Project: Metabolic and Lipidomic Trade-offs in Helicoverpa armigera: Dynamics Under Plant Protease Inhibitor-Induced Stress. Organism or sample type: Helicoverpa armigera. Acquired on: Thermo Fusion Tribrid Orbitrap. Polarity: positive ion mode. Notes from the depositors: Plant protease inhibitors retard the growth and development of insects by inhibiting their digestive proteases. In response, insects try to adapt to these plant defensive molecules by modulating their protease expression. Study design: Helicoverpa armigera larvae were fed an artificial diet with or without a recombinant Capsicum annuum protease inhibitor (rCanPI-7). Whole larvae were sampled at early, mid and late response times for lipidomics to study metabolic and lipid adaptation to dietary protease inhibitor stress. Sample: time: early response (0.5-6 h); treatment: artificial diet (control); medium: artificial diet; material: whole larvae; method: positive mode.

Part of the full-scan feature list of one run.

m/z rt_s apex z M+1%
351.223 75 9.3e4 - -
302.267 75 9.0e4 - -
432.248 75 6.5e4 - -
288.251 75 5.6e4 - -
478.290 75 5.3e4 - -
425.186 75 4.9e4 - -
430.313 75 4.8e4 - -
254.246 77 1.1e6 1 15
617.266 77 4.5e5 1 29
408.272 77 3.5e5 - -
619.284 77 2.8e5 1 28
601.274 77 1.7e5 1 42
359.255 77 1.6e5 1 33
469.262 77 1.5e5 1 29
409.303 77 1.2e5 - -
636.310 77 1.1e5 1 38
300.287 77 1.0e5 - -
721.401 77 9.7e4 - -
299.256 77 9.1e4 - -
560.329 77 8.4e4 1 36
402.282 77 8.2e4 - -
878.534 77 8.2e4 1 51
349.196 77 8.2e4 - -
341.230 77 8.2e4 - -
346.225 77 7.9e4 - -
513.398 77 7.6e4 - -
301.174 77 7.5e4 - -
485.236 77 6.3e4 - -
404.217 77 6.3e4 - -
739.492 77 6.2e4 1 42
478.334 77 5.8e4 - -
431.228 77 5.1e4 - -
338.339 77 4.4e4 - -
390.261 77 4.4e4 - -
405.222 77 4.3e4 - -
544.263 78 6.2e5 1 27
463.254 78 5.9e5 1 23
612.311 78 4.4e5 1 35
357.199 78 1.9e5 - -
332.314 78 1.9e5 - -
259.204 78 1.7e5 1 18
301.283 78 1.3e5 - -
375.235 78 1.2e5 - -
639.248 78 1.1e5 1 29
781.491 78 8.0e4 - -
564.227 78 6.6e4 - -
283.225 78 5.6e4 - -
392.262 78 4.6e4 - -
413.191 78 4.4e4 - -
577.274 80 1.0e6 1 30
466.290 80 6.3e5 1 23
647.445 80 2.7e5 1 36
261.219 80 2.3e5 1 21
312.251 80 1.5e5 1 31
360.308 80 1.1e5 - -
424.243 80 7.0e4 - -
633.241 80 6.2e4 - -
579.347 80 5.9e4 - -
685.401 80 5.4e4 - -
483.290 80 5.0e4 - -
243.209 80 4.8e4 - -
337.243 80 4.4e4 - -
407.276 80 4.4e4 - -
876.518 80 4.3e4 - -
307.225 82 8.7e5 1 18
516.305 82 5.0e5 1 24
649.461 82 4.2e5 1 36
671.443 82 3.4e5 1 39
450.287 82 3.4e5 1 30
325.235 82 2.9e5 - -
542.246 82 2.8e5 1 27
322.272 82 2.8e5 1 20
663.286 82 2.0e5 1 25
252.230 82 2.0e5 1 28
363.191 82 1.8e5 - -
330.298 82 1.8e5 1 24
651.477 82 1.7e5 1 46
362.264 82 1.6e5 1 16
260.257 82 1.6e5 - -
710.347 82 1.3e5 1 36
332.277 82 1.2e5 - -
687.417 82 1.2e5 - -
397.217 82 1.2e5 - -
860.523 82 1.1e5 1 49
377.239 82 7.4e4 - -
373.172 82 7.0e4 - -
574.392 82 6.4e4 - -
985.686 82 5.8e4 - -
983.671 82 5.1e4 - -
689.433 82 5.1e4 - -
783.506 82 4.9e4 - -
488.272 82 4.7e4 - -
343.129 82 4.5e4 - -
270.241 82 4.5e4 - -
347.217 84 3.7e5 1 25
355.257 84 3.7e5 1 22
673.459 84 2.6e5 1 48
409.277 84 1.8e5 - -
669.427 84 1.3e5 1 58
373.292 84 1.1e5 - -
